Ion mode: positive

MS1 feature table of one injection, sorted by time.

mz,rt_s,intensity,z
297.101,149,9.1e0,-
351.121,149,8.1e0,-
116.071,150,1.4e1,-
279.109,151,4.1e1,-
186.965,152,1.2e1,-
103.057,153,4.5e1,-
111.020,153,1.3e1,-
149.065,153,4.9e1,-
107.052,153,1.9e1,-
168.099,153,1.8e1,-
746.375,154,1.5e1,-
115.973,155,9.0e0,-
312.133,156,1.4e1,-
145.939,156,9.1e0,-
375.203,156,2.5e1,-
128.956,156,2.5e1,-
746.388,156,1.7e1,-
369.103,157,2.6e1,-
143.125,157,1.1e1,-
111.025,158,1.6e1,-
371.011,159,2.4e1,-
201.013,159,1.3e1,-
111.982,159,1.2e1,-
142.971,159,8.1e0,-
382.179,159,3.6e1,-
535.264,159,1.3e1,-
249.135,160,4.8e1,-
344.197,160,9.1e0,-
102.095,161,2.8e1,-
441.163,162,2.4e1,-
201.018,162,1.2e1,-
130.973,163,2.2e1,-
304.198,163,2.2e1,-
145.937,163,8.1e0,-
494.240,163,2.0e1,-
111.020,164,1.6e1,-
182.985,165,1.6e1,-
360.227,165,1.7e1,-
237.130,166,1.3e1,-
143.972,166,9.3e0,-
116.075,166,9.1e0,-
260.168,167,5.6e1,-
516.234,167,3.1e1,-
158.089,167,2.4e1,-
128.958,168,2.7e1,-
201.013,169,1.6e1,-
158.006,169,9.6e0,-
102.092,170,2.4e1,-
339.085,170,8.1e0,-
112.021,171,9.0e0,-
816.433,171,1.7e1,-
132.106,172,3.1e1,-
189.127,172,4.8e1,-
155.007,172,2.7e1,-
232.184,174,8.1e0,-
213.164,174,1.6e1,-
229.163,176,4.1e1,-
155.012,177,2.6e1,-
102.094,177,2.3e1,-
186.964,178,1.8e1,-
115.965,179,9.1e0,-
158.968,180,4.9e1,-
155.007,180,2.8e1,-
143.961,181,8.1e0,-
112.962,183,1.0e1,-
185.161,184,8.1e0,-
113.969,185,4.9e1,-
111.023,185,1.8e1,-
158.010,185,8.5e0,-
116.074,185,1.7e1,-
128.957,187,3.4e1,-
155.004,190,2.4e1,-
130.069,191,1.8e1,-
353.097,193,4.6e1,-
427.070,194,2.1e1,-
743.209,194,2.5e1,-
433.135,195,8.4e0,-
130.975,196,3.0e1,-
102.095,197,3.4e1,-
383.107,199,4.3e1,-
110.022,199,1.1e1,-
205.093,199,1.2e1,-
533.178,199,9.1e0,-
155.008,200,2.0e1,-
169.053,200,1.5e1,-
263.153,201,3.1e1,-
128.957,201,2.8e1,-
158.005,201,9.1e0,-
405.226,202,1.6e1,-
142.966,203,9.1e0,-
112.020,203,1.2e1,-
552.263,204,5.0e1,-
551.921,204,5.2e1,-
128.959,205,2.7e1,-
111.024,209,2.4e1,-
155.001,211,2.3e1,-
344.196,211,1.9e1,-
115.973,211,1.0e1,-
130.971,212,3.0e1,-
458.128,212,1.4e1,-
158.009,212,1.1e1,-
363.118,213,4.3e1,-
595.312,213,2.6e1,-
325.158,213,1.9e1,-
233.992,213,1.9e1,-
376.168,213,1.3e1,-
347.135,214,5.6e1,-
377.198,215,2.0e1,-
634.065,215,3.5e1,-
681.084,216,3.7e1,-
293.126,216,1.8e1,-
580.775,216,1.7e1,-
597.158,216,4.6e1,-
1795.356,217,3.5e1,-
609.118,217,2.5e1,-
675.093,217,1.3e1,-
607.127,218,1.5e1,-
130.164,218,2.7e1,-
481.120,218,1.2e1,-
111.987,218,8.1e0,-
727.223,219,5.2e1,-
128.956,219,3.5e1,-
158.965,219,4.5e1,-
457.119,219,1.4e1,-
520.039,220,1.8e1,-
110.021,220,1.0e1,-
293.122,220,4.7e1,-
147.053,221,5.3e1,-
186.968,221,1.4e1,-
280.094,221,3.7e1,-
158.006,221,1.1e1,-
565.171,222,1.5e1,-
263.147,222,2.8e1,-
616.267,222,2.3e1,-
229.159,223,9.3e0,-
727.210,224,4.7e1,-
111.986,224,9.1e0,-
113.968,225,4.6e1,-
130.971,225,3.3e1,-
195.069,225,1.1e1,-
158.968,226,4.4e1,-
209.125,226,2.0e1,-
112.018,226,1.2e1,-
560.758,227,9.1e0,-
680.084,228,5.5e1,-
1742.454,228,5.2e1,-
406.174,228,4.8e1,-
338.556,228,3.4e1,-
609.634,228,1.3e1,-
683.058,228,1.2e1,-
318.043,229,2.1e1,-
682.085,229,1.8e1,-
186.970,229,1.8e1,-
158.965,230,5.1e1,-
338.561,230,2.7e1,-
609.648,230,1.0e1,-
608.122,231,5.6e1,2
1795.361,231,3.5e1,-
431.291,231,1.9e1,-
155.013,231,1.8e1,-
1744.493,231,1.7e1,-
1199.234,232,4.1e1,-
189.133,232,2.4e1,-
1201.223,232,2.1e1,-
302.218,232,1.6e1,-
422.166,232,5.4e1,-
130.974,232,1.8e1,-
757.214,234,3.4e1,-
1175.325,234,4.6e1,-
201.017,234,1.2e1,-
209.159,235,5.7e1,-
524.168,235,4.8e1,-
666.081,235,3.7e1,-
1243.310,235,2.3e1,-
1833.512,235,5.6e1,-
1884.416,235,2.3e1,-
102.098,235,2.1e1,-
628.166,235,2.0e1,-
649.120,236,3.1e1,-
155.003,237,1.9e1,-
112.024,237,9.1e0,-
640.285,238,4.7e1,-
325.150,238,4.5e1,-
759.246,238,2.0e1,-
177.063,238,2.0e1,-
635.310,238,1.4e1,-
130.974,239,2.0e1,-
128.961,239,2.2e1,-
158.005,239,9.1e0,-
338.076,240,5.3e1,-
130.970,240,2.7e1,-
186.964,240,1.7e1,-
443.142,241,2.9e1,-
378.192,241,1.9e1,-
112.016,241,1.2e1,-
127.080,242,2.7e1,-
111.023,242,2.2e1,-
660.807,242,3.3e1,-
388.061,242,3.0e1,-
128.956,242,2.8e1,-
